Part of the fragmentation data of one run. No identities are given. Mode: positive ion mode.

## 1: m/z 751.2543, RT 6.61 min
208.906 67
215.110 75
216.151 73
222.960 66
240.144 52
249.150 59
252.871 52
282.886 50
285.231 56
341.261 64
348.078 39
362.934 56
374.956 61
400.852 41
415.199 48
465.210 62
481.202 53
515.050 50
529.257 75
537.383 50
537.396 44
550.427 42
569.329 44
599.704 58
653.335 56
683.501 45
709.380 55
711.400 100

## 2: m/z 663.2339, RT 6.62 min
118.998 65
157.105 73
169.025 67
186.940 79
217.226 75
219.157 63
222.900 85
250.143 60
291.150 77
309.203 69
331.210 96
357.152 58
361.858 79
385.172 98
386.192 71
451.121 77
458.886 100
482.269 58
508.943 63
511.501 79
521.834 85
532.063 77
532.876 65
603.604 73
621.291 83
633.845 73
639.545 85
656.115 58

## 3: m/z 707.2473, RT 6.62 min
154.148 67
160.075 86
226.951 76
243.937 73
270.996 75
283.834 53
309.210 82
322.967 59
357.141 65
365.071 49
366.217 53
369.144 61
398.885 90
465.910 80
474.753 96
535.825 63
537.375 61
538.396 78
539.406 65
540.081 75
602.353 67
649.428 76
662.462 67
682.882 61
692.386 59
704.700 71
705.117 51
705.398 100

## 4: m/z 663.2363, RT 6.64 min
122.990 57
123.939 85
158.956 100
178.115 83
188.838 72
233.942 70
240.745 94
312.304 74
321.181 98
321.863 94
322.173 57
329.889 72
337.096 64
356.020 66
357.234 68
358.149 94
371.150 66
371.250 79
385.179 74
437.033 72
441.154 74
529.288 89
537.396 74
546.919 74
554.298 60
601.161 79
651.005 100
651.529 68

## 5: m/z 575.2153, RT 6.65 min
197.988 93
224.883 69
229.093 51
240.959 36
241.967 44
288.926 67
308.032 89
325.134 27
346.942 62
370.962 56
377.840 62
389.712 76
393.209 95
401.975 49
425.001 25
428.908 71
505.084 76
505.598 45
520.070 84
529.279 85
531.383 55
546.436 100
569.732 58
572.119 22
573.363 69

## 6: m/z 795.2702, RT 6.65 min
239.025 42
249.077 67
283.160 77
286.961 70
321.182 83
355.911 32
366.933 80
370.889 43
371.150 67
395.173 55
426.138 65
429.275 100
463.823 58
478.241 48
489.131 78
537.377 57
537.412 37
538.388 40
550.332 48
558.293 57
566.582 90
634.651 57
635.373 40
714.374 35
782.199 37
789.234 37
793.450 50
793.494 35

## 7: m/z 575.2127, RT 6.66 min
127.034 46
158.961 55
168.932 68
222.965 46
240.918 84
240.966 62
242.953 57
272.985 48
299.247 58
306.159 94
318.191 77
347.928 55
370.893 54
371.162 65
393.209 84
394.202 46
397.824 65
416.855 54
440.740 67
459.824 71
481.079 71
487.311 55
510.821 48
528.583 51
544.836 100
561.311 72
564.281 49
573.505 48

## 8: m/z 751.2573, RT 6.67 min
250.864 73
252.873 100
267.108 57
321.181 62
343.075 78
371.149 72
376.835 70
406.108 58
457.160 63
472.202 55
477.214 67
503.546 75
536.045 47
537.393 73
537.871 55
575.418 58
613.368 58
641.362 83
664.342 67
676.819 58
683.489 55
691.374 88
694.355 70
697.347 55
701.427 65
709.382 80
710.400 70
715.970 53

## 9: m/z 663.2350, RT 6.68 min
124.041 100
156.945 50
262.934 31
311.292 83
321.177 90
323.818 38
333.132 23
337.121 50
367.173 65
371.177 48
385.171 73
388.163 79
400.261 75
404.193 69
417.015 10
426.431 31
431.368 75
483.076 50
537.378 46
549.809 58
551.126 25
644.597 79
660.377 62
661.454 90
661.569 79

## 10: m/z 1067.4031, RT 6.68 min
135.002 25
155.133 21
185.882 28
263.189 25
313.186 51
315.177 24
321.102 33
321.182 43
322.169 20
344.219 19
391.813 21
427.174 22
437.886 25
536.838 28
537.380 29
538.379 26
545.040 22
552.421 19
553.384 100
554.365 68
554.410 22
555.370 23
556.383 28
580.034 19
740.320 21
912.551 23
934.220 25
1026.785 24

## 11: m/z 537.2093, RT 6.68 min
123.944 52
144.956 51
172.973 33
180.067 44
226.999 43
253.164 62
260.773 52
289.776 25
321.174 42
330.807 29
353.201 51
369.211 100
370.211 65
371.150 34
387.194 38
420.218 37
427.882 49
462.816 31
520.215 31
529.792 31
530.521 36
531.461 35
532.304 25
533.721 39
534.389 52
535.290 64
535.345 54

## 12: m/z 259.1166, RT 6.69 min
95.083 6
105.071 27
115.058 30
116.058 39
116.967 6
117.069 100
118.076 16
119.052 17
128.064 77
129.068 22
131.084 57
132.090 28
133.063 24
141.083 25
142.080 26
143.083 17
143.105 33
145.102 28
151.172 10
156.094 23
156.176 6
157.205 7
158.112 19
185.121 13
200.875 21
249.784 13

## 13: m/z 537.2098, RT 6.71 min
95.095 97
126.116 86
156.970 60
176.034 56
195.079 68
199.088 65
206.248 58
216.988 67
250.172 58
312.372 60
333.129 68
369.206 100
370.215 82
371.185 68
373.243 65
398.086 65
428.010 60
434.059 77
446.950 70
451.988 79
453.335 58
463.433 67
482.045 61
499.722 81
509.122 65
516.238 74
533.776 72
535.410 65

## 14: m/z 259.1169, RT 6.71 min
105.073 77
105.108 24
115.052 40
116.060 41
117.069 56
118.042 36
118.074 33
128.064 39
128.921 39
129.068 75
130.077 26
131.085 100
131.147 15
132.090 55
141.072 23
142.081 37
143.081 43
146.072 41
157.103 31
185.091 8
240.150 30

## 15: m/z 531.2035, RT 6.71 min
105.010 96
115.020 92
123.119 63
133.027 100
143.010 71
164.099 77
202.087 83
203.067 69
234.137 62
243.058 77
286.152 38
309.704 77
312.298 62
329.091 38
345.209 77
361.203 88
395.185 69
410.193 50
442.003 83
467.904 87
470.457 58
471.709 52
476.003 71
500.715 44
523.959 44
525.545 38
529.303 94
529.408 75

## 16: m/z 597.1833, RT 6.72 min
121.944 20
141.986 18
151.011 22
158.961 14
181.205 14
213.002 14
226.942 13
232.984 17
235.134 19
264.030 19
311.296 15
315.164 15
321.180 100
322.179 51
322.238 12
323.183 12
324.177 11
333.187 10
346.231 10
459.231 12
465.200 13
521.852 16
537.394 15
565.346 16
567.241 18
578.028 12
595.392 14
595.499 14

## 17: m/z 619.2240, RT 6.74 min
139.116 51
195.832 55
240.966 58
242.959 54
242.983 63
263.862 51
265.970 42
291.225 46
321.156 39
324.130 53
338.816 62
345.246 45
352.809 51
372.167 59
385.168 43
401.149 41
445.743 50
451.133 42
458.084 50
537.388 100
571.962 63
577.340 63
579.359 49
595.678 45
598.679 61
601.492 49
605.810 38
617.397 49

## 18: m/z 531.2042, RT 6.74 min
105.002 94
115.028 69
143.014 80
214.020 57
219.063 65
221.180 70
247.136 91
271.206 52
284.293 81
290.916 9
295.783 67
305.358 9
328.888 50
359.151 81
364.873 74
373.346 59
385.174 100
400.468 87
487.320 83
522.128 22
529.320 56
529.362 50
529.398 63
529.476 57

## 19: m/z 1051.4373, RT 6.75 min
276.879 1
369.198 1
437.828 1
441.082 1
462.482 1
536.856 1
537.392 100
538.086 1
538.183 1
538.396 39
538.613 1
539.393 11
540.383 2
541.387 1
835.322 1

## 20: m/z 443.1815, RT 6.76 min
108.083 55
140.113 58
142.038 100
177.054 13
207.063 43
243.120 68
248.110 41
277.048 30
278.291 24
291.972 55
316.348 54
356.718 37
380.091 33
386.418 32
391.072 37
394.389 34
405.293 46
410.245 66
436.280 58
436.725 54

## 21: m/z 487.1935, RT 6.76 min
144.066 58
144.929 48
177.006 73
218.954 60
224.188 73
231.049 40
305.146 83
365.158 50
383.170 60
389.173 62
396.812 100
398.050 63
411.370 85
449.173 83
450.127 92
483.797 62
484.165 56

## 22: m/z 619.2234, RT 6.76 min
107.969 54
162.930 54
184.896 61
191.101 51
192.104 44
219.001 49
222.977 67
233.123 56
240.965 91
242.955 87
252.882 48
283.901 49
325.281 48
334.135 51
355.280 60
360.302 55
365.108 43
372.193 61
404.172 39
409.153 54
436.213 44
475.889 40
536.072 40
537.385 100
555.301 38
557.930 42
578.325 73
614.857 38

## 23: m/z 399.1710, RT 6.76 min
109.099 76
152.099 87
207.151 100
215.113 70
220.984 93
222.107 67
283.262 80
284.135 48
284.270 78
285.149 69
287.082 52
323.721 87
363.733 69
375.156 57
385.335 63
396.221 63
397.288 33

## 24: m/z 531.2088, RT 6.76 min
99.967 96
105.003 89
111.047 48
144.023 65
149.065 61
184.888 31
205.125 69
264.858 44
279.212 100
329.281 76
363.243 59
368.268 67
423.922 76
454.203 59
467.198 69
478.915 67
485.015 63
497.317 80
508.358 57
524.035 57
525.955 46
526.548 54
528.308 48
528.363 9

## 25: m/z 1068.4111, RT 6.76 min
107.969 14
208.066 18
242.921 19
273.182 14
313.198 14
314.171 17
370.827 22
371.157 14
372.159 14
388.185 18
436.479 16
537.387 31
538.397 25
539.381 14
541.431 13
551.424 17
553.367 100
554.335 17
554.387 14
555.263 15
555.363 27
556.324 14
556.370 16
557.160 18
562.774 16
618.034 17
784.755 16
848.767 15

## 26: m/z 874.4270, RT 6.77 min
123.943 25
212.151 30
213.173 18
216.926 27
243.933 27
258.823 25
269.206 22
357.132 23
358.159 23
359.207 38
361.243 22
365.131 25
385.187 38
410.878 31
441.985 21
464.912 19
468.817 20
476.523 18
524.154 17
531.309 19
537.396 100
539.378 35
540.413 23
598.601 24
733.350 19
812.942 20
829.522 27
872.451 23

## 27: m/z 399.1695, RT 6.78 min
144.932 65
145.061 76
175.013 65
176.210 54
187.809 100
188.101 60
205.080 65
215.124 21
217.103 54
241.793 7
267.811 59
278.793 56
311.289 51
314.747 47
328.791 34
331.249 50
366.026 46
379.796 7
385.175 40

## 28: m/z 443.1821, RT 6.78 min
123.043 60
201.129 26
213.996 94
222.980 57
259.833 94
280.024 74
353.168 59
374.173 57
385.180 100
386.168 70
387.162 70
421.337 53
440.760 64
441.195 91

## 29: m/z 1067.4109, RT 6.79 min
107.969 18
197.972 25
214.987 19
243.940 22
313.169 30
318.291 21
340.165 17
371.161 20
442.069 30
470.137 17
521.139 20
535.474 27
537.389 74
551.399 37
553.244 27
553.306 19
553.363 100
553.465 20
553.698 25
554.385 35
555.368 24
556.291 21
594.154 22
615.746 18
718.006 18
731.433 20
800.805 24
892.687 18

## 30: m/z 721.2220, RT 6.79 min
215.028 59
226.946 100
230.895 55
247.027 78
250.193 69
257.902 55
283.294 47
295.167 62
321.862 45
343.975 74
352.898 72
354.984 57
383.213 66
385.180 95
408.759 53
409.311 69
413.210 50
463.223 50
512.329 47
537.380 74
537.442 62
538.398 57
561.401 66
572.404 66
674.662 41
676.473 57
717.489 60
719.495 74

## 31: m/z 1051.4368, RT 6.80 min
537.393 100
538.397 41
539.394 12
540.398 3

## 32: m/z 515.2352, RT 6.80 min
105.003 37
107.963 12
113.062 15
115.021 61
116.022 27
117.019 14
120.016 18
129.994 25
133.041 25
137.866 24
137.952 15
143.017 100
144.019 52
145.011 12
158.961 13
184.880 12
224.177 13
239.179 17
241.036 11
346.886 18
347.076 19
411.827 13
432.071 16
436.160 19
451.201 19
501.280 13
505.344 13
512.410 8

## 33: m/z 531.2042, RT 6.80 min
115.030 63
119.019 51
143.016 100
167.997 37
263.151 45
287.987 59
308.976 41
311.296 38
348.215 45
354.958 53
367.188 40
396.840 47
420.186 47
426.196 45
429.374 41
430.220 49
433.964 54
441.304 45
443.192 46
473.336 38
494.295 44
517.002 49
517.242 37
524.834 45
528.039 37
528.927 40
529.042 45
529.415 42

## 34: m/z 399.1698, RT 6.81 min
110.093 74
168.064 100
182.041 9
207.877 9
231.177 47
233.826 43
243.061 81
253.111 74
256.823 75
283.266 64
284.129 53
312.139 92
318.036 47

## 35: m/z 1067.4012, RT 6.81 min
107.961 26
129.987 20
146.925 22
241.995 19
242.931 22
298.865 20
313.178 19
313.216 24
314.175 19
367.822 27
385.195 19
390.939 23
456.837 19
469.128 23
529.083 26
537.389 100
538.400 37
539.295 19
547.078 19
551.327 25
551.405 19
553.372 83
554.370 81
555.126 24
555.371 29
556.369 29
657.369 19
717.703 23

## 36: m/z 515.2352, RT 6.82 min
105.002 10
106.036 13
106.997 9
109.861 17
111.962 3
115.022 30
119.017 7
133.039 11
143.017 100
143.060 3
152.067 11
157.100 11
157.120 7
158.967 12
161.023 16
244.842 7
255.224 13
293.075 9
306.863 8
328.343 6
329.217 11
342.220 11
344.799 7
359.110 7
373.139 8
427.281 10
472.401 9

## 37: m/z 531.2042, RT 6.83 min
109.108 45
143.013 100
149.065 72
192.046 39
216.991 49
220.926 58
229.193 44
243.120 66
282.772 48
292.752 70
355.277 15
367.284 52
370.165 54
385.113 31
385.187 35
388.334 7
473.141 32
484.354 31
505.424 48
529.087 56
529.293 38

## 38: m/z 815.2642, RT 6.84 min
127.969 29
184.895 28
192.126 26
195.936 17
251.038 20
304.201 26
308.378 19
360.794 22
392.795 24
414.805 31
434.333 16
453.156 23
480.014 22
497.286 18
500.327 16
537.393 100
537.493 23
538.403 19
539.395 20
540.404 20
585.377 22
589.298 19
604.806 14
641.070 22
693.789 19
696.576 19
709.727 22
805.639 22

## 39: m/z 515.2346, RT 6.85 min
105.000 52
106.003 15
106.993 11
115.021 34
115.913 16
119.017 11
132.910 15
133.033 14
142.993 13
143.016 100
144.025 12
144.942 18
159.037 17
161.028 32
197.018 10
199.965 13
258.135 16
269.821 13
286.941 10
324.933 13
329.206 10
371.169 11
372.159 14
446.176 13
449.187 15
456.369 13
478.799 9
500.389 11

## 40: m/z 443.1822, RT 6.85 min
161.875 47
172.097 19
213.185 58
217.094 58
230.110 63
249.718 47
288.297 61
290.933 65
291.058 26
291.177 100
313.949 89
314.104 65
315.839 65
325.289 35
331.159 72
357.268 70
373.151 67
374.301 56
375.677 47
380.200 67
387.194 53
388.479 49
417.859 42
424.279 53
426.105 89
426.697 60

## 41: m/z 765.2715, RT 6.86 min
227.065 55
238.927 59
242.146 75
249.157 80
250.146 86
250.174 95
252.880 59
261.069 59
291.085 75
321.117 70
326.830 52
346.868 48
355.281 93
384.180 61
480.852 55
537.390 100
538.409 86
578.334 59
593.175 59
605.825 46
607.511 45
625.738 73
645.421 54
653.476 64
658.721 48
668.175 61
708.169 55
750.367 71

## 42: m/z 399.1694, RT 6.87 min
138.067 64
177.171 77
183.114 94
195.799 70
240.135 85
284.149 91
288.135 89
335.727 57
356.403 26
357.159 100
357.900 23
367.753 57
388.095 83
395.323 36

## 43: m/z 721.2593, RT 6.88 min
122.979 59
125.901 56
184.885 56
264.985 88
274.197 77
287.967 62
317.347 54
341.183 62
346.731 52
352.820 49
362.759 57
385.160 51
389.064 54
436.813 72
523.316 62
525.290 82
537.401 61
538.417 61
549.823 90
641.428 87
678.659 48
703.289 100
707.820 46
713.274 52
719.330 52
719.437 52
719.487 75
719.619 56

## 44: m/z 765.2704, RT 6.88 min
226.951 29
249.131 46
249.168 41
253.085 56
299.926 32
356.287 32
357.682 59
373.124 47
377.237 38
388.888 45
403.181 35
407.192 44
408.076 41
529.412 31
537.382 100
538.394 36
539.401 38
540.411 48
553.367 26
569.323 35
609.033 31
638.860 39
660.905 33
705.439 28
749.114 39
755.266 56
762.591 32
763.487 29

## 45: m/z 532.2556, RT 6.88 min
105.002 62
115.021 54
119.086 100
133.064 25
134.067 80
143.026 70
144.013 73
156.139 84
159.082 55
161.026 80
217.985 34
224.881 64
256.915 88
337.268 54
353.243 77
369.190 45
373.408 29
391.116 39
401.226 89
471.251 57
484.963 39
487.267 59
487.311 68
493.300 61
527.326 25
530.054 18
530.351 43
530.461 59

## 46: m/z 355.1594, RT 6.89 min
99.063 62
105.069 58
111.062 85
134.066 75
243.049 50
251.142 100
259.243 65
274.170 63
353.359 33

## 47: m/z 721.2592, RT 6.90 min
184.888 100
242.847 61
254.995 61
306.208 54
313.301 75
341.779 46
352.364 68
356.121 81
358.149 69
362.812 44
374.701 37
383.221 69
384.988 39
385.168 58
387.045 85
452.691 68
468.744 37
483.203 66
519.934 46
537.399 54
538.393 71
540.122 53
601.415 39
602.381 80
656.313 81
693.658 51
709.118 75
719.480 47

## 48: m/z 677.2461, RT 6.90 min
128.954 98
150.161 68
240.199 61
252.876 52
269.860 54
301.887 100
426.804 87
435.375 62
446.117 64
449.233 62
473.167 93
493.769 62
509.729 57
516.283 95
537.386 86
538.395 73
539.410 62
564.736 80
568.260 73
574.511 70
580.826 80
607.399 70
638.689 71
642.936 61
661.452 66
674.425 64
674.843 55
675.635 71

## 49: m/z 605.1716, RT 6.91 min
128.954 44
158.964 44
197.975 30
273.179 31
312.966 37
315.963 27
383.190 21
430.724 5
480.089 30
482.840 5
503.377 36
537.392 100
538.385 54
539.407 51
603.420 36

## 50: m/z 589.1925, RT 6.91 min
172.111 88
311.268 50
332.174 60
355.273 82
371.139 46
382.832 28
385.172 74
422.803 10
442.271 62
517.428 54
540.353 100
546.385 58
561.052 56
570.692 78
585.261 54
587.396 80
587.584 48

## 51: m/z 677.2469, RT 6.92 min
109.104 55
158.966 73
202.974 56
222.906 48
226.948 61
229.097 47
241.256 49
248.999 52
278.820 52
325.264 55
328.113 55
375.145 55
378.448 53
390.802 60
401.724 60
413.999 60
417.172 47
449.166 60
481.267 45
537.393 100
538.391 45
630.677 44
635.299 65
637.031 56
640.955 69
657.987 49
673.979 55
674.673 44

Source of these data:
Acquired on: maXis
Run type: standard
Material: natural product library compound MLS000697746
Method: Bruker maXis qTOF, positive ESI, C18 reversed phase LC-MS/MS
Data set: NIH Natural Products Library
